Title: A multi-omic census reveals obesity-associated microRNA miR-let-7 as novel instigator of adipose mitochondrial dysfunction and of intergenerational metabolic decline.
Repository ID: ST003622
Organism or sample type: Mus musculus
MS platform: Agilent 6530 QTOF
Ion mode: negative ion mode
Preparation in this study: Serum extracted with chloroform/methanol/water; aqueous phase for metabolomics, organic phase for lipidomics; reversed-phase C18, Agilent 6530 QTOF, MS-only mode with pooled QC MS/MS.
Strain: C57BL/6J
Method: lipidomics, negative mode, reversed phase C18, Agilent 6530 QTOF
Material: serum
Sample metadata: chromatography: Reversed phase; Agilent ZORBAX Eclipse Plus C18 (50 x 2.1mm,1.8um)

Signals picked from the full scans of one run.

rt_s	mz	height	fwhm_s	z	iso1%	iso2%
18	520.908	2.2e4	3	-	-	-
18	792.857	1.6e4	3	-	-	-
18	656.883	1.4e4	3	-	-	-
18	928.832	8.1e3	19	-	-	-
18	1064.806	6.3e3	22	-	-	-
18	1200.782	5.1e3	3	-	-	-
20	955.970	4.3e4	27	-	-	-
20	957.968	1.4e4	27	1	23	-
23	1033.988	1.5e6	28	1	24	4
24	248.960	2.9e4	28	-	-	-
25	233.028	9.0e3	28	-	-	-
26	1040.035	3.4e3	7	-	-	-
29	1647.987	1.4e4	14	1	39	-
29	384.934	1.4e4	29	-	-	-
29	1036.994	7.4e3	28	-	-	-
29	1340.986	4.9e3	28	1	26	-
31	226.977	1.5e4	27	-	-	-
36	956.973	8.0e3	27	-	-	-
46	499.170	3.5e3	6	1	34	-
46	631.404	5.6e3	3	1	34	-
47	293.179	9.4e3	4	1	19	-
47	321.207	7.5e3	4	1	24	-
47	365.232	7.1e3	3	1	31	-
47	827.491	5.5e3	4	1	46	51
47	587.378	5.4e3	4	1	38	-
47	895.560	4.8e3	3	1	62	18
47	157.122	4.7e3	3	-	-	-
47	225.149	4.6e3	3	1	17	-
47	409.259	3.7e3	3	-	-	-
47	851.534	1.1e4	4	1	50	16
48	783.464	9.1e3	4	1	46	51
48	156.992	5.9e3	5	-	-	-
48	561.151	4.9e3	4	1	25	-
48	239.164	4.8e3	4	1	21	-
48	295.226	4.4e3	5	1	25	-
48	584.323	7.7e3	12	1	39	13
48	271.227	6.9e3	5	-	-	-
48	572.321	5.1e3	10	-	-	-
48	543.352	3.2e3	5	1	26	-
49	807.508	1.7e4	5	1	50	15
49	241.181	8.2e3	4	1	16	-
49	325.183	5.7e3	5	-	-	-
49	739.438	9.9e3	6	1	45	43
49	277.180	3.8e3	10	-	-	-
50	763.482	2.3e4	5	1	45	14
50	625.163	4.6e3	6	-	-	-
50	526.313	4.2e3	5	-	-	-
50	233.153	4.1e3	4	-	-	-
50	962.023	3.8e3	5	-	-	-
52	1062.018	2.0e4	6	1	27	7
52	1079.976	1.2e4	5	1	37	14
52	1040.037	6.4e3	6	1	30	-
52	978.977	6.4e3	5	-	-	-
52	963.005	3.7e3	6	-	-	-
52	980.017	1.2e7	6	1	24	4
52	980.259	1.1e6	6	1	21	-
52	1033.988	3.0e5	7	1	22	4
52	955.971	1.7e5	5	1	19	34
52	983.013	1.1e5	5	1	17	3
52	805.984	7.4e4	6	1	17	3
52	966.000	6.3e4	6	1	23	4
52	719.456	2.2e4	6	1	41	13
52	982.412	1.5e4	4	-	-	-
52	1010.026	1.4e4	6	1	28	-
52	981.623	1.3e4	6	-	-	-
52	695.412	9.9e3	7	1	39	43
52	1024.040	3.3e3	6	1	44	-
53	994.029	5.2e3	6	-	-	-
53	996.011	4.5e3	6	-	-	-
53	600.332	3.8e3	8	-	-	-
54	675.428	1.9e4	7	1	38	11
54	171.137	9.2e3	6	-	-	-
54	195.138	3.5e3	6	-	-	-
55	576.328	9.9e3	8	1	37	-
55	253.142	3.6e3	8	-	-	-
55	651.385	1.0e4	6	1	39	44
55	61.988	4.6e3	7	-	-	-
56	552.329	3.1e4	6	1	33	-
56	143.991	8.8e3	7	-	-	-
56	174.001	4.0e3	12	-	-	-
56	341.112	3.3e3	10	-	-	-
56	297.242	7.4e3	11	-	-	-
56	463.011	6.8e3	12	-	-	-
56	469.028	3.3e3	13	-	-	-
56	116.972	3.3e3	10	-	-	-
56	335.033	3.1e3	9	-	-	-
57	607.358	7.0e3	7	-	-	-
57	225.002	4.6e3	11	-	-	-
57	387.025	9.0e3	11	-	-	-
57	179.055	4.7e3	25	-	-	-
57	253.031	3.7e3	12	-	-	-
57	291.007	3.6e3	11	-	-	-
58	631.398	1.7e4	8	1	34	11
58	339.200	4.5e3	6	1	29	-
58	194.988	2.3e4	16	-	-	-
59	201.036	1.0e4	41	-	-	-
59	540.327	6.3e3	6	1	35	-
59	554.315	4.9e3	3	-	-	-
59	505.262	3.9e3	4	-	-	-
59	277.182	3.8e3	25	1	21	-
59	379.245	3.5e3	11	-	-	-
60	171.026	4.0e4	20	1	7	-
60	89.024	7.5e3	24	-	-	-
60	181.070	4.6e3	22	-	-	-
61	505.270	3.5e3	2	-	-	-
62	587.364	1.9e4	7	1	38	11
62	127.000	1.2e4	35	-	-	-
62	586.359	5.0e3	6	-	-	-
62	742.353	4.0e3	12	1	42	-
63	476.277	4.1e4	9	1	27	6
63	504.307	5.3e3	11	-	-	-
63	568.329	3.1e3	10	-	-	-
63	736.335	6.2e3	10	1	35	12
64	578.345	4.1e5	9	1	31	6
64	660.348	2.0e4	10	1	35	-
64	1097.677	1.2e4	5	1	60	22
64	1145.677	4.2e3	7	1	67	29
64	425.233	3.1e3	5	1	31	-
64	626.345	5.5e4	9	1	39	11
64	500.282	4.6e4	8	1	29	-
64	1121.677	7.1e3	7	1	61	27
64	343.227	6.3e3	5	1	33	-
65	602.345	1.3e5	9	1	32	-
65	543.334	3.3e4	6	1	30	8
65	684.349	6.3e3	10	1	47	-
65	582.285	5.1e3	8	1	36	-
65	606.284	4.9e3	6	-	-	-
65	524.277	4.1e4	8	1	31	8
65	319.225	3.3e4	6	1	24	7
65	401.227	1.7e4	6	1	27	-
65	197.153	9.5e3	6	-	-	-
65	542.336	7.9e3	6	-	-	-
65	708.349	3.5e3	10	-	-	-
66	279.157	4.3e3	6	1	25	-
66	250.144	3.8e3	6	-	-	-
66	528.307	3.5e3	7	-	-	-
66	558.285	4.6e3	9	-	-	-
67	566.341	4.0e3	7	-	-	-
67	293.177	7.9e3	27	1	23	-
68	445.198	2.0e4	79	-	-	-
68	1287.016	4.6e3	5	1	36	-
68	269.213	3.4e3	8	-	-	-
68	485.283	8.9e3	5	1	37	13
68	291.197	3.8e3	25	1	24	-
68	528.285	3.3e3	4	-	-	-
69	499.307	4.7e4	6	-	-	-
69	498.311	1.1e4	6	-	-	-
69	446.202	5.0e3	31	-	-	-
70	1073.677	4.3e3	9	1	72	-
70	218.932	3.6e3	35	-	-	-
71	530.302	4.9e3	9	-	-	-
71	630.365	3.6e3	8	-	-	-
72	554.346	7.7e5	6	1	31	6
72	223.169	2.4e4	10	1	17	-
72	480.308	1.0e4	6	1	31	-
72	712.340	1.0e4	8	1	40	-
72	305.176	9.3e3	2	1	19	-
72	1131.680	5.4e3	6	1	70	25
72	636.348	3.4e4	8	1	32	-
72	1049.678	3.4e4	5	1	59	21
72	1545.012	4.6e3	4	1	86	46
72	608.319	4.4e3	7	1	40	-
72	584.349	3.5e3	7	1	40	-
72	614.363	3.4e3	7	1	44	-
73	234.975	3.9e3	22	-	-	-
73	232.975	3.4e3	34	-	-	-
73	455.281	4.9e4	7	1	28	5
73	292.028	3.6e3	6	-	-	-
74	454.284	1.3e4	7	-	-	-
74	1075.692	7.6e3	5	1	58	22
74	718.355	5.0e3	9	-	-	-
74	502.294	3.1e3	7	-	-	-
74	301.002	3.4e3	29	1	21	-
74	1594.019	3.3e3	5	1	56	17
75	604.359	2.1e4	13	1	34	-
76	452.277	5.0e4	5	1	25	-
76	235.169	7.0e3	7	1	20	-
76	586.339	4.0e3	7	-	-	-
76	668.341	3.8e3	6	-	-	-
76	305.210	3.4e3	13	-	-	-
76	534.280	6.7e3	6	1	32	-
77	410.258	7.0e3	6	-	-	-
77	411.255	2.7e4	6	1	24	-
79	216.934	4.2e3	38	-	-	-
79	513.321	3.2e3	11	1	46	-
80	542.314	4.1e3	8	-	-	-
80	624.315	3.9e3	7	1	42	-
80	506.322	3.5e3	8	-	-	-
80	199.169	2.2e4	5	1	15	-
80	281.172	5.5e3	5	-	-	-
81	580.361	2.6e5	7	1	31	6
81	662.363	1.7e4	8	1	37	-
81	738.351	5.6e3	8	1	36	-
81	744.367	4.6e3	8	1	41	-
82	1101.709	5.4e3	5	1	60	23
82	299.257	3.2e3	10	1	25	-
83	237.185	1.1e5	5	1	17	3
83	319.188	2.7e4	5	1	16	-
83	489.276	1.6e4	6	1	34	7
83	401.191	5.9e3	6	1	26	-
84	498.287	4.6e3	6	-	-	-
84	469.295	3.3e3	12	1	45	-
86	478.292	1.3e4	6	1	31	9
87	113.070	3.1e3	9	-	-	-
87	353.211	6.3e3	7	1	26	-
87	540.364	3.1e3	7	-	-	-
89	568.357	9.7e3	10	1	32	-
92	473.281	1.4e4	7	1	33	7
93	225.185	2.3e4	12	1	18	-
94	606.376	3.6e3	9	1	44	-
95	113.070	3.3e3	4	-	-	-
98	249.184	5.7e3	7	1	20	-
99	307.187	4.3e3	13	-	-	-
99	489.276	1.4e4	7	1	31	7
105	100.933	5.4e3	24	-	-	-
107	341.267	4.9e3	6	-	-	-
108	355.226	4.0e3	7	1	28	-
111	275.199	3.2e3	6	-	-	-
112	664.379	2.0e4	9	1	36	11
112	508.338	4.0e3	8	1	29	-
112	828.386	3.2e3	9	1	41	-
112	413.289	3.4e4	6	1	25	9
113	582.376	2.8e5	8	1	30	6
113	1105.740	6.5e3	6	1	63	23
113	740.366	5.8e3	9	-	-	-
113	746.382	5.6e3	9	-	-	-
116	251.200	7.0e3	7	1	18	-
118	499.170	4.6e3	62	-	-	-
120	480.308	1.9e4	7	1	28	6
124	608.391	8.1e3	8	1	37	-
127	473.212	3.2e3	8	1	26	-
127	227.200	1.1e5	6	1	15	2
127	391.206	6.8e3	6	1	20	-
128	309.202	1.9e4	7	1	20	-
128	389.288	3.8e3	33	-	-	-
133	113.070	3.3e3	17	-	-	-
138	441.228	4.1e3	9	-	-	-
138	277.216	9.5e4	8	1	20	-
138	359.219	1.4e4	8	1	28	-
141	61.988	3.4e3	52	-	-	-
142	301.215	7.5e3	7	1	27	-
142	248.959	5.7e3	214	-	-	-
143	596.391	6.0e3	9	-	-	-
146	499.221	9.2e3	8	1	31	7
146	529.421	6.3e3	5	1	37	10
147	253.216	5.9e5	7	1	18	-
147	335.219	8.5e4	7	1	21	4
147	417.222	2.5e4	6	1	23	7
147	611.423	5.0e3	5	1	39	-
147	389.191	4.6e3	8	1	30	-
147	575.211	3.2e3	7	1	39	-
147	493.208	4.8e3	7	1	31	-
147	657.214	3.1e3	7	-	-	-
148	547.305	2.2e4	8	1	34	13
148	411.205	5.1e3	7	1	29	13
148	581.228	3.8e3	9	-	-	-
148	338.196	3.2e3	9	-	-	-
148	465.303	1.4e5	7	1	30	10
148	415.304	2.7e4	7	1	27	-
148	550.284	4.0e3	8	1	42	15
149	391.259	4.2e3	9	1	35	45
158	113.070	3.3e3	14	-	-	-
159	241.216	1.8e4	6	1	19	-
160	467.315	3.7e3	7	1	33	-
162	479.318	4.8e3	6	1	35	-
162	421.155	4.2e3	52	-	-	-
163	695.310	8.0e3	5	1	42	-
163	367.283	4.3e3	8	1	27	12
165	309.174	4.0e3	39	-	-	-
165	778.527	3.7e3	5	1	51	23
167	683.229	3.9e3	7	-	-	-
167	415.207	7.2e3	4	-	-	-
168	361.234	2.4e5	5	1	22	3
168	443.237	6.7e4	5	1	24	-
168	581.453	3.3e4	4	1	42	9
168	663.456	2.5e4	4	1	46	-
168	525.240	1.9e4	6	1	28	8
168	519.223	8.1e3	6	1	25	15
168	377.208	6.5e3	5	-	-	-
168	364.211	5.2e3	7	-	-	-
168	391.245	4.6e3	6	1	25	-
168	827.464	4.2e3	5	1	52	21
168	665.442	3.7e3	3	-	-	-
168	337.206	3.1e3	4	-	-	-
168	279.232	1.6e6	5	1	20	2
168	736.518	1.3e5	5	1	46	17
168	745.459	1.1e4	5	1	45	15
168	818.520	1.0e4	6	1	54	22
168	437.221	9.8e3	6	1	26	-
168	607.243	7.0e3	7	1	31	-
168	739.507	6.6e3	5	1	25	-
168	491.239	6.5e3	5	1	34	-
168	601.226	5.4e3	6	1	33	19
168	459.213	3.1e3	5	1	27	49
169	327.231	1.7e5	5	1	23	3
169	409.234	3.0e4	5	1	27	6
169	711.456	5.7e3	5	1	56	22
169	629.452	1.1e4	5	1	45	12
169	687.456	6.9e3	4	1	46	-
170	610.407	1.3e4	7	1	37	10
170	605.452	1.1e4	4	1	45	15
170	303.231	2.4e5	5	1	22	3
170	385.234	4.3e4	5	1	25	5
170	467.238	9.1e3	5	1	30	-
170	549.240	3.2e3	6	1	37	-
172	446.209	3.2e3	6	1	28	-
173	762.532	7.4e3	5	1	53	22
173	349.234	4.5e3	7	1	30	-
173	267.231	2.5e4	6	1	20	-
175	445.200	1.2e4	22	-	-	-
175	489.276	5.5e3	37	1	38	-
175	499.171	3.3e3	10	-	-	-
179	339.231	4.2e4	5	1	25	-
179	605.403	6.7e3	5	1	45	18
181	659.229	5.1e3	7	-	-	-
181	665.247	3.8e3	8	1	32	-
182	391.206	6.2e3	7	1	24	-
182	367.245	4.6e3	6	-	-	-
182	255.232	1.5e6	5	1	18	2
182	337.234	2.6e5	5	1	20	-
182	419.237	9.3e4	5	1	22	-
182	501.240	3.0e4	6	1	25	6
182	533.453	3.0e4	4	1	35	7
182	615.456	3.0e4	4	1	38	10
182	329.246	2.2e4	5	1	24	-
182	697.458	1.4e4	5	1	46	14
182	413.221	1.3e4	5	1	24	-
182	353.207	8.0e3	5	1	24	12
182	340.215	7.7e3	4	-	-	-
182	779.463	7.2e3	5	1	43	16
182	577.227	7.1e3	6	1	30	-
182	861.468	3.4e3	5	1	42	-
182	414.222	3.3e3	6	-	-	-
183	583.243	1.1e4	6	1	30	8
183	495.223	1.0e4	5	1	27	-
183	691.442	5.8e3	5	1	48	-
183	411.249	5.1e3	5	-	-	-
183	773.447	4.6e3	4	1	50	-
183	855.451	4.3e3	5	1	49	-
183	435.211	4.0e3	6	1	33	-
183	893.678	3.7e3	5	1	64	-
183	609.438	3.2e3	4	-	-	-
186	387.249	7.4e3	5	1	25	-
186	305.246	4.1e4	5	1	21	3
187	417.319	3.4e3	5	1	26	-
188	537.377	6.4e3	6	1	42	12
189	588.428	5.6e3	10	1	46	-
191	329.246	3.4e4	4	1	26	4
191	411.250	6.5e3	5	1	31	-
192	349.234	3.5e3	9	-	-	-
193	609.259	1.0e4	7	-	-	-
193	366.227	9.7e3	6	1	24	-
193	831.494	8.5e3	5	1	51	-
193	889.722	7.1e3	4	1	63	-
194	281.247	2.7e6	5	1	20	2
194	363.250	4.3e5	5	1	20	3
194	445.252	1.2e5	5	1	23	4
194	585.484	6.9e4	4	1	41	9
194	667.487	5.6e4	4	1	44	12
194	527.255	3.5e4	6	1	28	7
194	439.236	1.6e4	5	1	25	-
194	379.224	1.1e4	5	1	27	16
194	417.222	9.9e3	7	1	25	-
194	743.473	8.9e3	4	1	46	15
194	971.726	6.7e3	4	1	61	25
194	825.477	6.3e3	5	1	46	20
194	393.260	6.1e3	7	1	27	-
194	661.469	5.5e3	4	1	46	18
194	339.207	4.9e3	6	-	-	-
194	1202.249	4.8e3	5	1	37	-
194	907.481	4.6e3	5	1	51	21
194	499.221	4.2e3	7	1	29	-
194	1053.728	4.2e3	5	1	68	-
194	423.268	3.9e3	6	-	-	-
194	780.542	3.9e3	5	1	51	21
194	1047.711	3.2e3	4	1	70	31
194	377.235	3.2e3	6	1	37	-
194	749.490	2.3e4	5	1	48	15
194	521.239	1.1e4	6	1	28	10
194	603.242	6.7e3	7	1	30	-
194	461.226	5.2e3	5	1	30	21
194	913.498	3.3e3	6	1	58	23
195	461.229	4.7e3	6	1	33	23
195	387.250	3.7e3	4	-	-	-
195	622.380	3.6e3	6	-	-	-
195	610.263	3.4e3	7	1	27	-
195	685.244	4.4e3	8	-	-	-
196	691.262	3.9e3	10	-	-	-
200	764.548	4.3e4	4	1	52	19
200	355.263	8.7e3	4	1	29	-
200	846.551	4.7e3	5	1	54	23
201	590.443	1.4e4	7	1	39	13
202	413.267	5.0e3	5	1	24	-
203	560.433	3.6e4	5	1	36	14
203	331.262	2.8e4	5	1	27	-
203	269.246	1.9e4	6	1	18	3
203	572.432	5.7e3	9	1	39	15
205	602.443	1.9e4	6	1	41	-
207	604.459	5.6e4	6	1	39	12
207	307.262	2.8e4	6	1	22	5
